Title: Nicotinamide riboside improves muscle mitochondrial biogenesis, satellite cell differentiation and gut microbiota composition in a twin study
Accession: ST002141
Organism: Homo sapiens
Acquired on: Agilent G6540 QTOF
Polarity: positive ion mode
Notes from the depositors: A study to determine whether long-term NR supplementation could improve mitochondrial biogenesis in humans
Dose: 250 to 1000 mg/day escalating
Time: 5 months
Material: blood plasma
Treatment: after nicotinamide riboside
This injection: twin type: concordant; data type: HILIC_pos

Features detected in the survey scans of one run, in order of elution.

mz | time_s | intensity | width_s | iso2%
171.150 | 276 | 5.2e2 | 7 | -
141.102 | 276 | 4.8e2 | 5 | -
128.082 | 276 | 4.0e2 | 7 | -
319.283 | 276 | 3.7e2 | 11 | -
337.139 | 277 | 7.1e2 | 4 | -
193.144 | 277 | 6.3e2 | 5 | -
223.153 | 277 | 5.6e2 | 23 | -
378.324 | 277 | 5.4e2 | 9 | -
322.285 | 277 | 4.9e2 | 4 | -
224.129 | 277 | 1.2e3 | 25 | -
109.076 | 277 | 8.4e2 | 3 | -
237.169 | 277 | 5.3e2 | 20 | -
272.233 | 277 | 5.2e2 | 7 | -
325.211 | 277 | 5.1e2 | 5 | -
266.225 | 277 | 3.8e2 | 7 | -
155.082 | 278 | 5.2e2 | 3 | -
130.050 | 278 | 4.5e2 | 4 | -
180.050 | 279 | 8.7e2 | 11 | -
80.948 | 279 | 7.0e2 | 4 | -
513.418 | 279 | 4.9e2 | 15 | -
382.378 | 279 | 8.7e2 | 7 | -
571.461 | 279 | 6.8e2 | 7 | -
707.490 | 279 | 6.6e2 | 7 | -
122.054 | 279 | 6.5e2 | 6 | -
195.185 | 279 | 4.6e2 | 16 | -
104.070 | 279 | 4.5e2 | 5 | -
199.182 | 279 | 3.9e2 | 7 | -
241.155 | 280 | 9.1e2 | 10 | -
222.112 | 280 | 8.7e2 | 13 | -
282.277 | 280 | 5.5e2 | 9 | -
176.141 | 280 | 4.3e2 | 8 | -
250.177 | 280 | 6.3e2 | 3 | -
413.266 | 280 | 6.2e2 | 2 | -
685.431 | 280 | 3.9e2 | 2 | -
173.078 | 281 | 1.8e3 | 2 | -
559.515 | 281 | 7.0e2 | 2 | -
1008.803 | 282 | 1.5e3 | 9 | -
499.902 | 282 | 1.1e3 | 10 | -
429.317 | 282 | 7.9e2 | 5 | -
261.130 | 282 | 5.4e2 | 15 | -
1112.784 | 282 | 4.8e2 | 10 | -
1552.698 | 282 | 1.0e3 | 2 | -
65.019 | 282 | 9.2e2 | 10 | -
1383.242 | 282 | 5.3e2 | 7 | -
487.358 | 283 | 9.5e2 | 7 | -
531.386 | 283 | 6.5e2 | 8 | -
65.605 | 283 | 6.0e2 | 7 | -
65.769 | 283 | 4.4e2 | 6 | -
1485.715 | 283 | 3.8e2 | 7 | -
77.245 | 283 | 3.7e2 | 6 | -
304.102 | 283 | 1.5e3 | 4 | -
1179.773 | 283 | 8.7e2 | 10 | -
501.375 | 283 | 5.8e2 | 4 | -
736.856 | 283 | 5.3e2 | 8 | -
575.407 | 283 | 5.1e2 | 5 | -
907.825 | 284 | 1.2e3 | 7 | -
1043.798 | 284 | 1.1e3 | 9 | -
1247.761 | 284 | 1.0e3 | 10 | -
413.322 | 284 | 6.5e2 | 8 | -
840.839 | 284 | 5.4e2 | 9 | -
1077.789 | 284 | 4.0e2 | 8 | -
295.943 | 285 | 1.3e3 | 4 | -
399.307 | 285 | 1.2e3 | 7 | -
228.955 | 285 | 1.2e3 | 6 | -
443.333 | 285 | 1.2e3 | 10 | -
1383.736 | 285 | 8.9e2 | 10 | -
1315.248 | 285 | 7.8e2 | 9 | -
804.840 | 285 | 7.5e2 | 8 | -
54.924 | 285 | 4.8e2 | 4 | -
1417.226 | 285 | 4.5e2 | 8 | -
1452.730 | 285 | 3.8e2 | 8 | -
89.287 | 285 | 3.8e2 | 6 | -
140.068 | 285 | 1.6e3 | 15 | -
1212.765 | 285 | 1.3e3 | 9 | -
1348.737 | 285 | 1.1e3 | 8 | -
1179.270 | 285 | 6.4e2 | 9 | -
385.289 | 285 | 6.2e2 | 7 | -
369.297 | 285 | 6.0e2 | 9 | -
975.310 | 285 | 5.0e2 | 9 | -
355.281 | 286 | 1.0e3 | 8 | -
1519.208 | 286 | 6.4e2 | 9 | -
1145.280 | 286 | 5.3e2 | 9 | -
1076.790 | 287 | 1.2e3 | 9 | -
1416.725 | 287 | 9.4e2 | 8 | -
1484.719 | 287 | 9.1e2 | 6 | -
1485.213 | 287 | 7.4e2 | 4 | -
457.348 | 287 | 6.2e2 | 10 | -
941.313 | 287 | 5.6e2 | 7 | -
1009.306 | 287 | 5.6e2 | 9 | -
1553.200 | 287 | 5.2e2 | 6 | -
1280.751 | 287 | 1.2e3 | 10 | -
1111.284 | 287 | 8.9e2 | 4 | -
430.159 | 287 | 4.1e2 | 2 | -
249.159 | 287 | 3.9e2 | 4 | -
1484.709 | 288 | 8.9e2 | 8 | -
1451.219 | 288 | 6.8e2 | 9 | -
1247.261 | 288 | 5.9e2 | 8 | -
1587.193 | 288 | 5.8e2 | 9 | -
1077.290 | 288 | 5.6e2 | 9 | -
1349.243 | 288 | 5.3e2 | 8 | -
771.851 | 288 | 9.4e2 | 10 | -
1213.273 | 288 | 7.8e2 | 4 | -
369.295 | 288 | 7.4e2 | 4 | -
907.328 | 288 | 6.6e2 | 4 | -
1281.250 | 288 | 5.9e2 | 9 | -
228.198 | 288 | 3.9e2 | 9 | -
311.253 | 288 | 3.9e2 | 7 | -
217.105 | 289 | 1.5e3 | 6 | -
341.267 | 289 | 4.8e2 | 13 | -
122.095 | 289 | 3.7e2 | 6 | -
600.468 | 290 | 4.9e2 | 6 | -
1199.761 | 290 | 4.9e2 | 3 | -
1262.739 | 290 | 4.4e2 | 5 | -
513.417 | 290 | 4.4e2 | 28 | -
1105.764 | 290 | 4.3e2 | 4 | -
203.064 | 290 | 4.3e2 | 7 | -
1207.744 | 290 | 3.9e2 | 3 | -
1084.784 | 290 | 3.9e2 | 6 | -
259.151 | 290 | 3.7e2 | 6 | -
540.444 | 290 | 1.0e3 | 37 | -
1100.753 | 290 | 7.1e2 | 9 | -
1236.727 | 290 | 5.9e2 | 8 | -
948.813 | 290 | 5.8e2 | 6 | -
1220.748 | 290 | 5.0e2 | 6 | -
1016.794 | 290 | 4.5e2 | 8 | -
694.825 | 290 | 4.3e2 | 6 | -
1152.774 | 290 | 3.8e2 | 7 | -
1356.725 | 290 | 3.7e2 | 2 | -
608.874 | 291 | 1.4e3 | 10 | -
255.096 | 291 | 1.2e3 | 3 | -
105.954 | 291 | 1.0e3 | 13 | -
964.780 | 291 | 8.8e2 | 6 | -
439.380 | 291 | 8.4e2 | 28 | -
227.173 | 291 | 7.6e2 | 4 | -
143.117 | 291 | 7.6e2 | 7 | -
1168.740 | 291 | 6.5e2 | 7 | -
450.318 | 291 | 5.7e2 | 10 | -
1372.695 | 291 | 4.8e2 | 4 | -
147.991 | 291 | 3.9e2 | 2 | -
540.887 | 291 | 1.0e3 | 9 | -
896.793 | 291 | 8.7e2 | 10 | -
1304.714 | 291 | 5.9e2 | 4 | -
239.146 | 291 | 4.9e2 | 5 | -
338.341 | 292 | 1.3e3 | 6 | -
126.103 | 292 | 6.7e2 | 4 | -
308.292 | 292 | 6.4e2 | 3 | -
626.843 | 292 | 5.4e2 | 11 | -
174.123 | 292 | 5.3e2 | 4 | -
1440.690 | 292 | 4.8e2 | 7 | -
676.860 | 292 | 4.4e2 | 7 | -
333.297 | 292 | 3.8e2 | 10 | -
601.946 | 293 | 7.4e2 | 2 | -
336.315 | 293 | 5.6e2 | 6 | -
322.285 | 293 | 5.2e2 | 23 | -
1077.852 | 293 | 5.0e2 | 2 | -
414.268 | 293 | 4.7e2 | 12 | -
685.434 | 293 | 4.6e2 | 14 | -
558.858 | 293 | 4.1e2 | 7 | -
854.816 | 293 | 3.9e2 | 5 | -
329.996 | 293 | 1.6e3 | 2 | -
160.097 | 293 | 1.5e3 | 4 | -
194.022 | 293 | 1.5e3 | 3 | -
133.032 | 293 | 9.0e2 | 2 | -
465.971 | 293 | 8.6e2 | 2 | -
104.052 | 293 | 7.6e2 | 2 | -
600.464 | 293 | 7.3e2 | 10 | -
212.143 | 293 | 6.0e2 | 7 | -
805.906 | 293 | 5.8e2 | 2 | -
182.078 | 293 | 5.2e2 | 3 | -
941.882 | 293 | 4.7e2 | 2 | -
644.488 | 293 | 4.1e2 | 8 | -
526.430 | 294 | 1.8e3 | 119 | -
144.102 | 294 | 1.1e3 | 4 | -
533.958 | 294 | 9.7e2 | 3 | -
218.920 | 294 | 9.2e2 | 10 | -
587.548 | 294 | 4.3e2 | 15 | -
204.125 | 294 | 4.2e2 | 7 | -
406.328 | 294 | 9.1e2 | 15 | -
1032.771 | 294 | 6.7e2 | 8 | -
570.456 | 295 | 1.5e3 | 42 | -
488.870 | 295 | 1.3e3 | 12 | -
760.818 | 295 | 1.0e3 | 12 | -
139.123 | 295 | 9.1e2 | 34 | -
692.831 | 295 | 8.8e2 | 12 | -
196.145 | 295 | 5.2e2 | 4 | -
114.055 | 295 | 5.2e2 | 9 | -
136.112 | 295 | 3.8e2 | 8 | -
556.857 | 296 | 1.1e3 | 11 | -
336.309 | 296 | 6.5e2 | 8 | -
422.882 | 296 | 6.1e2 | 9 | -
212.146 | 296 | 6.1e2 | 9 | -
196.124 | 296 | 4.0e2 | 6 | -
115.086 | 296 | 4.0e2 | 9 | -
420.882 | 296 | 1.2e3 | 10 | -
249.157 | 296 | 5.2e2 | 4 | -
435.318 | 296 | 5.0e2 | 6 | -
410.851 | 296 | 4.3e2 | 6 | -
546.828 | 296 | 3.8e2 | 8 | -
682.803 | 296 | 3.7e2 | 9 | -
828.805 | 297 | 9.2e2 | 10 | -
762.814 | 297 | 6.0e2 | 4 | -
443.332 | 297 | 4.9e2 | 6 | -
156.112 | 297 | 4.2e2 | 15 | -
174.123 | 298 | 5.6e2 | 6 | -
888.759 | 298 | 3.6e2 | 6 | -
103.956 | 298 | 1.7e3 | 13 | -
288.289 | 298 | 1.2e3 | 19 | -
125.032 | 298 | 6.2e2 | 13 | -
644.491 | 298 | 4.8e2 | 6 | -
413.265 | 299 | 1.4e3 | 13 | -
624.844 | 299 | 1.0e3 | 12 | -
391.339 | 299 | 5.0e2 | 13 | -
537.531 | 299 | 4.3e2 | 16 | -
354.894 | 299 | 3.8e2 | 9 | -
378.321 | 299 | 3.7e2 | 13 | -
556.440 | 299 | 9.6e2 | 34 | -
707.490 | 299 | 7.7e2 | 7 | -
122.054 | 299 | 6.5e2 | 10 | -
284.910 | 299 | 6.0e2 | 9 | -
614.817 | 299 | 3.9e2 | 5 | -
114.066 | 299 | 3.7e2 | 18 | -
483.408 | 300 | 8.4e2 | 21 | -
615.481 | 300 | 5.9e2 | 8 | -
195.186 | 300 | 5.6e2 | 20 | -
266.220 | 300 | 4.7e2 | 4 | -
381.340 | 300 | 4.1e2 | 9 | -
360.323 | 301 | 8.4e2 | 15 | -
142.096 | 301 | 5.8e2 | 15 | -
109.076 | 301 | 5.0e2 | 8 | -
145.098 | 301 | 4.8e2 | 9 | -
409.373 | 301 | 4.3e2 | 6 | -
316.321 | 301 | 4.3e2 | 20 | -
272.233 | 301 | 3.8e2 | 13 | -
234.981 | 302 | 1.1e3 | 2 | -
614.481 | 302 | 9.5e2 | 39 | -
175.107 | 302 | 8.0e2 | 6 | -
469.391 | 302 | 4.9e2 | 26 | -
300.203 | 302 | 4.1e2 | 7 | -
369.297 | 302 | 3.8e2 | 3 | -
381.026 | 302 | 1.8e3 | 2 | -
178.086 | 302 | 1.6e3 | 4 | -
424.362 | 302 | 1.3e3 | 39 | -
1163.041 | 302 | 1.1e3 | 2 | -
382.378 | 302 | 9.8e2 | 13 | -
226.158 | 302 | 8.3e2 | 16 | -
973.033 | 302 | 7.5e2 | 2 | -
370.058 | 302 | 6.2e2 | 4 | -
453.395 | 302 | 5.2e2 | 22 | -
157.133 | 302 | 5.0e2 | 10 | -
497.420 | 302 | 4.0e2 | 23 | -
408.367 | 303 | 1.4e3 | 34 | -
396.038 | 303 | 1.3e3 | 3 | -
586.047 | 303 | 1.0e3 | 2 | -
179.089 | 303 | 5.1e2 | 2 | -
311.256 | 303 | 4.1e2 | 7 | -
363.309 | 303 | 3.8e2 | 8 | -
348.975 | 304 | 1.0e3 | 5 | -
295.212 | 304 | 4.7e2 | 4 | -
241.154 | 304 | 1.5e3 | 27 | -
468.389 | 304 | 1.4e3 | 121 | -
270.957 | 304 | 1.0e3 | 5 | -
284.294 | 304 | 9.9e2 | 20 | -
326.992 | 304 | 9.0e2 | 4 | -
155.081 | 304 | 3.9e2 | 9 | -
496.419 | 305 | 1.2e3 | 53 | -
216.922 | 305 | 1.2e3 | 12 | -
158.068 | 305 | 1.0e3 | 2 | -
707.490 | 305 | 6.4e2 | 3 | -
244.188 | 305 | 4.2e2 | 5 | -
350.326 | 305 | 1.2e3 | 21 | -
210.162 | 305 | 7.6e2 | 2 | -
377.324 | 305 | 7.4e2 | 33 | -
196.023 | 305 | 6.3e2 | 5 | -
339.345 | 305 | 6.2e2 | 5 | -
352.896 | 305 | 6.2e2 | 6 | -
308.294 | 305 | 6.2e2 | 10 | -
409.368 | 305 | 3.7e2 | 10 | -
663.452 | 306 | 6.7e2 | 23 | -
115.086 | 306 | 5.5e2 | 2 | -
392.287 | 306 | 4.8e2 | 7 | -
242.158 | 306 | 4.4e2 | 9 | -
140.068 | 307 | 2.0e3 | 4 | -
298.024 | 307 | 7.9e2 | 3 | -
266.169 | 307 | 4.1e2 | 5 | -
55.054 | 307 | 1.3e3 | 2 | -
237.170 | 307 | 7.2e2 | 18 | -
215.138 | 307 | 5.8e2 | 27 | -
334.136 | 307 | 4.9e2 | 5 | -
381.338 | 307 | 4.5e2 | 2 | -
251.186 | 307 | 4.3e2 | 5 | -
172.105 | 307 | 4.2e2 | 7 | -
228.021 | 308 | 1.6e3 | 2 | -
433.051 | 308 | 1.5e3 | 2 | -
294.937 | 308 | 1.4e3 | 3 | -
217.992 | 308 | 1.2e3 | 4 | -
284.909 | 308 | 8.2e2 | 12 | -
200.068 | 308 | 8.2e2 | 2 | -
362.923 | 308 | 5.8e2 | 7 | -
103.040 | 308 | 5.5e2 | 3 | -
125.021 | 308 | 4.9e2 | 3 | -
411.924 | 308 | 4.1e2 | 4 | -
359.123 | 309 | 1.3e3 | 6 | -
363.995 | 309 | 1.1e3 | 3 | -
60.080 | 309 | 1.0e3 | 3 | -
431.980 | 309 | 8.5e2 | 3 | -
491.011 | 309 | 6.4e2 | 2 | -
778.516 | 309 | 5.6e2 | 4 | -
144.101 | 309 | 4.3e2 | 7 | -
154.026 | 309 | 1.9e3 | 3 | -
309.226 | 309 | 4.1e2 | 7 | -
225.133 | 310 | 6.3e2 | 8 | -
146.081 | 310 | 5.9e2 | 4 | -
136.044 | 310 | 5.4e2 | 2 | -
170.129 | 310 | 5.3e2 | 15 | -
537.534 | 310 | 5.0e2 | 18 | -
226.189 | 310 | 4.8e2 | 11 | -
295.213 | 310 | 4.4e2 | 5 | -
512.414 | 311 | 1.1e3 | 43 | -
228.196 | 311 | 1.1e3 | 9 | -
527.431 | 311 | 8.4e2 | 11 | -
119.016 | 311 | 6.0e2 | 2 | -
707.490 | 311 | 5.4e2 | 6 | -
364.340 | 312 | 1.1e3 | 30 | -
132.102 | 313 | 1.4e3 | 31 | -
244.191 | 313 | 6.1e2 | 9 | -
435.320 | 313 | 6.1e2 | 5 | -
59.060 | 313 | 6.7e2 | 12 | -
89.060 | 313 | 4.5e2 | 10 | -
226.161 | 314 | 7.0e2 | 5 | -
336.312 | 314 | 5.5e2 | 13 | -
143.118 | 314 | 4.9e2 | 11 | -
615.487 | 314 | 4.7e2 | 5 | -
497.425 | 314 | 4.1e2 | 13 | -
428.336 | 314 | 4.0e2 | 7 | -
391.340 | 315 | 4.5e2 | 10 | -
145.075 | 315 | 3.7e2 | 9 | -
376.318 | 315 | 5.9e2 | 4 | -
174.122 | 315 | 5.9e2 | 4 | -
262.253 | 315 | 4.5e2 | 7 | -
250.178 | 316 | 8.7e2 | 10 | -
220.031 | 316 | 6.3e2 | 4 | -
469.392 | 316 | 4.4e2 | 6 | -
585.475 | 316 | 4.3e2 | 6 | -
195.186 | 316 | 5.3e2 | 9 | -
134.966 | 316 | 4.7e2 | 5 | -
266.224 | 316 | 3.8e2 | 5 | -
439.384 | 317 | 6.6e2 | 8 | -
316.321 | 317 | 6.0e2 | 4 | -
208.134 | 317 | 5.6e2 | 4 | -
425.364 | 317 | 5.6e2 | 14 | -
156.948 | 317 | 5.3e2 | 10 | -
196.127 | 317 | 4.9e2 | 10 | -
483.406 | 318 | 9.4e2 | 32 | -
210.161 | 318 | 5.3e2 | 22 | -
457.158 | 318 | 4.9e2 | 18 | -
569.381 | 318 | 4.9e2 | 16 | -
136.050 | 318 | 4.8e2 | 5 | -
308.296 | 318 | 4.6e2 | 7 | -
288.090 | 318 | 5.5e2 | 6 | -
541.448 | 318 | 4.3e2 | 35 | -
628.498 | 318 | 4.3e2 | 15 | -
333.303 | 318 | 4.1e2 | 9 | -
226.157 | 319 | 7.4e2 | 5 | -
362.018 | 319 | 5.8e2 | 2 | -
415.057 | 319 | 5.8e2 | 2 | -
224.094 | 319 | 4.4e2 | 7 | -
387.123 | 319 | 4.1e2 | 9 | -
670.265 | 319 | 4.1e2 | 5 | -
233.063 | 319 | 3.8e2 | 5 | -
376.297 | 320 | 8.1e2 | 13 | -
450.317 | 320 | 7.9e2 | 15 | -
330.096 | 320 | 5.6e2 | 4 | -
528.197 | 320 | 5.3e2 | 7 | -
158.092 | 320 | 3.7e2 | 19 | -
123.044 | 320 | 1.9e3 | 2 | -
501.197 | 320 | 1.8e3 | 18 | -
416.144 | 320 | 1.3e3 | 4 | -
599.231 | 320 | 9.9e2 | 4 | -
147.045 | 320 | 8.7e2 | 2 | -
119.049 | 320 | 7.7e2 | 2 | -
288.086 | 320 | 7.5e2 | 6 | -
283.178 | 320 | 4.5e2 | 4 | -
143.119 | 320 | 4.1e2 | 7 | -
172.107 | 320 | 4.0e2 | 2 | -
472.169 | 321 | 7.1e2 | 6 | -
117.072 | 321 | 5.6e2 | 9 | -
212.174 | 321 | 4.6e2 | 11 | -
386.123 | 321 | 9.4e2 | 12 | -
225.131 | 321 | 8.4e2 | 16 | -
377.320 | 321 | 6.4e2 | 10 | -
446.135 | 321 | 6.2e2 | 4 | -
336.308 | 321 | 5.9e2 | 13 | -
378.320 | 322 | 4.8e2 | 16 | -
244.079 | 322 | 4.7e2 | 8 | -
403.149 | 322 | 4.1e2 | 7 | -
429.057 | 322 | 4.0e2 | 4 | -
407.327 | 322 | 3.9e2 | 10 | -
142.097 | 323 | 6.3e2 | 10 | -
198.160 | 323 | 5.1e2 | 10 | -
312.324 | 323 | 4.2e2 | 10 | -
